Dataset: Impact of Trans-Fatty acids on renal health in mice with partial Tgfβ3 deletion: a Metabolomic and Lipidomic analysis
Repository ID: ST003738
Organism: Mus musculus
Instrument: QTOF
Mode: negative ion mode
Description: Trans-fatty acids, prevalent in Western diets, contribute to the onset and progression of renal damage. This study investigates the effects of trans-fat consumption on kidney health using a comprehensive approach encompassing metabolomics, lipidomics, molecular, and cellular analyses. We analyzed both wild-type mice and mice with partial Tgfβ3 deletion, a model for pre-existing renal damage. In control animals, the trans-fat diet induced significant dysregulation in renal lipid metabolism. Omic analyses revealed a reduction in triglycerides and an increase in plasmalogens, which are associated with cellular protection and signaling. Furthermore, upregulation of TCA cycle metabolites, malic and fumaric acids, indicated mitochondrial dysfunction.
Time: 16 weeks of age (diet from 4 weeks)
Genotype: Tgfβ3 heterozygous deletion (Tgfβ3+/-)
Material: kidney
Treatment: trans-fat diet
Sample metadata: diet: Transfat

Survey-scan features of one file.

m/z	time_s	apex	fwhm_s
297.047	965	2.0e3	197
718.538	965	1.7e3	15
890.563	965	1.1e3	37
930.645	965	9.7e2	5
413.003	965	8.7e2	28
974.568	966	2.1e3	32
224.965	966	2.1e3	121
968.485	966	1.4e3	50
327.183	966	1.1e3	59
187.941	966	8.6e2	58
105.014	967	1.9e3	125
984.535	967	1.4e3	52
703.545	968	1.8e3	24
74.991	968	1.2e3	57
149.907	968	8.8e2	65
771.519	968	8.8e2	11
963.142	969	1.2e3	124
756.075	969	1.1e3	293
1016.546	970	8.8e2	27
739.496	970	8.7e2	17
1005.052	971	3.0e3	12
871.572	972	2.3e3	14
754.476	972	1.7e3	19
1028.056	972	1.4e3	9
122.931	972	1.2e3	15
797.402	972	9.1e2	10
728.477	972	8.9e2	17
1042.670	973	1.9e3	16
218.869	973	1.1e3	95
777.473	974	2.0e3	13
853.644	974	1.8e3	34
753.474	975	3.3e3	23
782.425	975	2.7e3	18
727.475	975	2.1e3	20
751.475	975	1.2e3	11
786.369	975	1.2e3	17
164.929	975	9.9e2	32
775.401	975	9.1e2	14
762.369	976	2.2e3	23
281.007	976	2.0e3	17
796.397	976	1.7e3	13
806.426	976	1.4e3	11
798.398	976	9.0e2	8
871.610	977	2.0e3	8
764.367	977	1.6e3	26
768.447	977	1.1e3	17
758.419	977	1.0e3	22
774.397	978	1.6e3	23
1106.756	978	1.4e3	11
255.233	978	9.6e2	9
173.871	978	8.8e2	19
773.400	979	1.8e3	20
826.639	981	1.6e3	16
225.917	981	9.1e2	36
926.570	982	1.8e3	43
890.592	982	1.4e3	25
763.372	982	1.2e3	19
920.472	983	2.8e3	18
874.579	983	2.2e3	34
181.926	983	1.4e3	326
782.567	983	1.2e3	20
964.139	983	1.0e3	120
987.457	983	9.6e2	17
1056.447	983	8.7e2	13
919.467	984	2.4e3	17
978.511	984	1.7e3	35
188.949	984	1.1e3	164
787.590	984	1.0e3	16
972.493	984	8.9e2	18
904.507	985	1.2e3	23
905.498	985	1.0e3	17
1004.520	985	9.0e2	19
988.462	986	1.4e3	18
938.483	986	1.2e3	20
937.479	986	1.0e3	21
68.996	986	9.6e2	19
966.101	987	2.1e3	9
928.526	987	1.4e3	22
160.842	987	9.5e2	29
859.589	988	3.2e3	41
913.576	988	1.4e3	23
942.557	988	1.0e3	21
920.555	988	9.7e2	32
730.573	989	1.8e3	37
911.555	989	1.1e3	10
936.528	989	1.0e3	47
927.573	989	1.0e3	38
94.918	989	9.3e2	15
780.561	990	2.7e3	23
96.939	990	1.1e3	67
161.894	990	1.1e3	49
225.006	990	1.0e3	23
994.556	990	1.0e3	26
761.494	990	9.4e2	11
949.160	990	8.8e2	102
925.595	991	1.1e3	48
1178.780	991	8.8e2	9
662.572	992	2.9e3	12
846.666	992	2.5e3	13
814.547	992	1.1e3	7
